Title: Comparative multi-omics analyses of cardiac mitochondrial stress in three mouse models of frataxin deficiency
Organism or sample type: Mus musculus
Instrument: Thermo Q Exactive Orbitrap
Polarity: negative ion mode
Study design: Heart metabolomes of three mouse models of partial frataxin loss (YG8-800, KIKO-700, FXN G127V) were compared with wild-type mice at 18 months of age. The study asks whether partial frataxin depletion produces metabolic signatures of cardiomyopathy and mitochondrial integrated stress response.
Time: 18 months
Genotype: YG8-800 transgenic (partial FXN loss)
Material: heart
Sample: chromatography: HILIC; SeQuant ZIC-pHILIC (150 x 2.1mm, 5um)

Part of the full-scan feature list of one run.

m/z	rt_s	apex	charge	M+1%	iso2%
157.062	416	2.8e4	-	-	-
177.032	416	2.5e4	-	-	-
125.900	416	2.4e4	-	-	-
260.059	416	2.3e4	-	-	-
155.010	416	2.1e4	-	-	-
217.083	417	5.1e4	-	-	-
118.051	417	4.5e4	-	-	-
293.176	417	3.8e4	-	-	-
201.077	417	2.8e4	-	-	-
631.231	417	2.6e4	-	-	-
154.062	417	2.1e4	-	-	-
168.034	417	2.1e4	-	-	-
237.124	419	1.9e5	1	13	-
213.124	419	1.9e5	1	11	-
218.140	419	1.7e5	1	12	-
142.996	419	5.8e4	-	-	-
668.361	419	5.0e4	-	-	-
465.245	419	4.6e4	-	-	-
284.112	419	4.5e4	-	-	-
238.108	419	4.0e4	-	-	-
670.340	419	4.0e4	-	-	-
245.071	419	3.7e4	-	-	-
304.104	419	3.2e4	-	-	-
752.343	419	2.9e4	1	54	-
168.041	419	2.8e4	-	-	-
136.026	419	2.3e4	-	-	-
242.070	419	2.3e4	-	-	-
134.074	419	2.1e4	-	-	-
110.976	420	1.9e5	-	-	-
94.981	420	1.1e5	-	-	-
226.075	420	1.1e5	-	-	-
547.248	420	5.0e4	-	-	-
131.084	420	4.8e4	-	-	-
188.093	420	4.4e4	-	-	-
187.061	420	3.9e4	-	-	-
549.227	420	3.5e4	-	-	-
354.102	420	2.0e4	-	-	-
215.103	420	1.9e4	-	-	-
208.028	421	2.3e5	1	8	-
344.132	421	2.2e5	1	15	-
